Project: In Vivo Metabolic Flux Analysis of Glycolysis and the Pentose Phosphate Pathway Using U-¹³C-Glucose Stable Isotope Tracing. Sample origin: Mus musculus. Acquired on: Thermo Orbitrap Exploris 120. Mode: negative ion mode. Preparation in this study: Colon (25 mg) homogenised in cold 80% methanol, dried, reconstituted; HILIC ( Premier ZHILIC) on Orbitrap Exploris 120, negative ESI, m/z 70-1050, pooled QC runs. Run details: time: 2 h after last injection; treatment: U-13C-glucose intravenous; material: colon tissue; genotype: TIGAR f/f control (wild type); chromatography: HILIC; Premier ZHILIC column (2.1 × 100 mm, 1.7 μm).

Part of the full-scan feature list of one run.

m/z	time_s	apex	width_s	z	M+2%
116.9286	166	4.2e6	2	-	-
89.0244	166	4.4e7	1	1	14
89.0244	167	9.1e7	1	-	-
90.0277	167	2.0e7	1	-	-
89.0244	167	1.5e8	1	1	1
187.0419	168	1.9e7	3	-	-
190.0520	168	1.2e7	3	1	8
218.1034	168	9.5e6	3	1	1
186.0456	168	5.5e6	2	-	-
188.0453	168	5.0e6	3	1	-
189.0487	168	3.2e6	3	-	-
189.0556	168	3.1e6	2	1	53
221.0123	168	2.4e6	3	-	-
89.0244	168	1.7e8	1	1	8
92.0344	168	5.8e7	3	1	1
89.0244	169	1.6e8	1	1	9
90.0277	169	2.2e7	2	1	2
116.9286	170	3.6e6	5	-	-
89.0244	171	3.6e7	1	-	-
124.9914	173	7.9e6	2	1	4
222.0983	173	2.5e6	2	1	-
103.0401	176	2.4e6	3	1	-
116.9286	176	4.6e6	4	-	-
139.9846	180	2.4e6	2	1	9
300.0395	182	3.1e6	3	1	4
116.0717	182	6.3e6	2	-	-
116.9286	182	4.2e6	5	-	-
116.0717	184	5.9e6	3	1	1
116.9286	186	3.5e6	2	-	-
206.0459	187	5.5e6	2	1	1
296.0082	187	2.1e6	2	1	5
189.0405	188	3.0e6	3	1	1
116.9286	189	4.4e6	2	-	-
235.9737	190	5.7e6	35	1	-
350.1093	192	3.0e6	3	1	7
114.0561	192	4.1e6	2	1	3
242.9270	193	2.4e6	4	1	64
189.0405	193	4.2e6	3	1	-
114.0561	193	4.3e6	2	1	-
165.0339	194	2.5e6	3	1	5
180.0666	196	3.3e6	4	1	-
116.9286	197	4.4e6	4	-	-
116.9286	199	4.2e6	1	-	-
201.0255	200	5.7e6	18	1	15
116.9286	201	3.6e6	1	-	-
162.8425	202	8.7e6	1	-	-
167.8344	203	1.6e7	2	1	-
164.8393	203	2.1e7	1	1	-
170.8332	203	4.7e6	4	1	52
135.8948	203	3.1e6	2	1	-
168.8320	203	6.9e6	1	-	-
162.8425	203	5.4e7	1	-	-
167.8344	203	2.4e7	1	1	11
134.8947	204	2.6e7	4	-	-
89.0244	204	2.2e6	1	-	-
163.8403	205	7.5e7	4	-	-
180.8596	205	2.4e6	10	-	-
164.8390	205	7.9e7	2	1	-
165.8373	205	7.4e7	4	1	-
162.8425	205	6.1e7	2	1	-
168.8320	205	1.0e7	3	-	-
136.8917	205	8.2e6	4	-	-
135.8948	205	3.0e6	4	-	-
89.0244	205	2.4e6	1	-	-
130.8893	206	1.4e7	3	1	-
128.8922	206	1.2e7	1	1	-
128.0354	206	2.6e6	2	1	8
165.8373	207	6.2e7	2	-	-
130.8893	207	1.5e7	2	1	-
128.8922	207	1.3e7	3	1	-
89.0244	208	4.0e6	3	-	-
136.8917	209	5.7e6	3	-	-
128.8922	209	1.2e7	1	-	-
132.8864	209	5.4e6	8	-	-
130.8893	210	1.4e7	3	-	-
89.0244	210	4.8e6	4	-	-
162.8425	210	5.3e7	3	1	1
128.8922	211	1.2e7	2	-	-
164.8390	211	7.8e7	3	1	41
163.8403	211	7.1e7	6	1	101
167.8344	211	2.5e7	4	-	-
168.8320	211	9.7e6	6	-	-
136.8917	211	8.0e6	3	-	-
201.0255	212	3.3e6	3	-	-
135.8948	212	2.4e6	5	-	-
89.0244	212	4.1e6	2	-	-
134.8947	213	2.7e7	1	-	-
136.8917	213	8.8e6	1	-	-
170.8332	213	3.4e6	6	1	66
201.0255	216	5.1e6	4	-	-
201.0255	218	5.4e6	4	1	15
116.9286	218	2.4e6	2	-	-
235.9737	218	4.7e6	10	1	-
185.0220	219	3.0e6	2	1	2
89.0244	220	4.5e6	7	1	5
156.9908	220	2.8e7	1	1	3
158.9889	222	5.8e6	2	-	-
157.9942	222	4.1e6	3	1	7
646.8758	222	1.6e7	4	1	43
842.8297	222	5.5e6	4	-	-
844.8279	222	3.0e6	4	1	30
940.8065	222	2.5e6	4	1	-
202.0788	222	2.1e6	4	-	-
201.0255	223	2.9e6	1	-	-
156.9908	223	9.5e7	4	1	7
352.9448	223	4.8e7	4	1	21
450.9218	223	3.0e7	4	1	27
254.9679	223	1.9e7	4	1	15
548.8989	223	1.5e7	4	1	35
744.8529	223	9.2e6	4	1	54
157.9942	224	4.2e6	4	-	-
141.0169	226	2.2e6	4	-	-
201.0255	226	4.6e6	4	-	-
89.0244	228	2.9e6	3	-	-
89.0244	230	3.1e6	5	-	-
201.0255	234	4.9e6	11	-	-
235.9737	235	4.7e6	13	-	-
89.0244	235	3.7e6	3	-	-
234.9758	235	3.4e6	17	-	-
89.0244	236	4.6e6	1	-	-
105.0193	237	2.2e6	5	1	5
179.0561	238	2.2e6	3	1	2
124.0074	239	5.7e6	1	-	-
124.0074	240	3.7e7	1	-	-
167.0211	240	4.2e7	3	1	1
286.9780	240	3.3e6	2	1	7
292.0358	241	3.8e6	2	1	6
266.9463	241	3.5e6	2	1	3
145.0143	241	5.3e6	4	1	-
79.9573	241	5.8e6	1	-	-
125.0107	241	3.0e6	2	-	-
134.8947	241	2.2e6	3	-	-
749.0805	242	2.9e6	2	1	28
499.0514	242	6.4e6	2	1	15
374.0366	242	3.3e6	2	1	15
874.0951	242	2.2e6	2	1	34
249.0220	242	1.1e7	3	1	9
79.9573	242	8.7e6	3	-	-
88.0404	242	1.5e7	1	1	-
124.0074	243	2.8e8	2	1	5
125.0067	243	2.6e6	4	-	-
88.0404	243	3.5e7	1	1	-
124.0074	244	2.9e8	3	1	-
89.0244	244	2.6e6	1	-	-
112.0517	244	2.1e6	2	-	-
91.0504	244	2.8e6	1	-	-
88.0404	244	4.6e7	2	1	2
88.0404	244	4.3e7	1	1	2
130.0622	245	3.7e6	2	-	-
125.0110	245	2.6e6	2	-	-
91.0504	245	4.1e6	2	-	-
89.0244	245	3.5e6	2	-	-
88.0404	245	3.3e7	1	-	-
130.0622	245	3.2e6	2	-	-
112.0517	245	2.6e6	4	1	-
116.9286	247	2.5e6	2	-	-
118.0510	247	4.3e6	1	-	-
89.0244	247	3.8e6	2	-	-
141.0168	247	1.9e7	1	1	-
201.0255	247	4.5e6	4	-	-
259.0911	247	3.2e6	2	1	-
271.1022	247	2.3e6	1	-	-
265.0475	247	2.3e6	1	-	-
70.3376	248	2.5e6	1	-	-
118.0510	249	1.0e7	2	-	-
364.0602	249	2.3e6	6	-	-
200.0540	249	7.3e6	4	-	-
201.0255	249	4.0e6	3	-	-
528.0663	249	2.6e6	6	-	-
610.0692	249	2.5e6	5	1	-
365.0315	249	2.1e6	8	-	-
879.0443	249	1.7e7	5	1	-
70.3376	249	4.6e6	1	-	-
797.0414	249	3.1e7	5	1	8
634.0386	249	1.9e7	5	1	5
716.0417	249	1.7e7	5	-	-
961.0471	249	1.1e7	5	-	-
202.0788	249	6.5e6	5	1	-
1043.0500	249	3.9e6	5	-	-
79.4492	249	3.8e6	2	-	-
141.0169	250	3.2e8	3	1	-
305.0231	250	2.0e8	5	1	2
223.0200	250	1.0e8	5	1	-
283.0286	250	2.6e6	9	-	-
387.0261	250	1.7e8	5	1	2
551.0323	250	1.3e8	5	1	4
469.0291	250	1.2e8	5	1	3
633.0352	250	1.1e8	5	-	-
715.0383	250	8.2e7	5	-	-
70.3376	250	5.4e6	2	-	-
717.0434	250	4.5e6	5	1	-
203.0866	250	3.9e6	4	-	-
1002.0486	250	2.3e6	3	-	-
962.0505	251	3.3e6	5	-	-
446.0631	251	3.1e6	6	-	-
141.0169	252	3.0e8	3	1	1
201.0254	252	4.0e6	1	-	-
447.0347	252	2.7e6	7	-	-
481.9827	252	5.3e6	8	1	-
200.0540	252	5.3e6	2	-	-
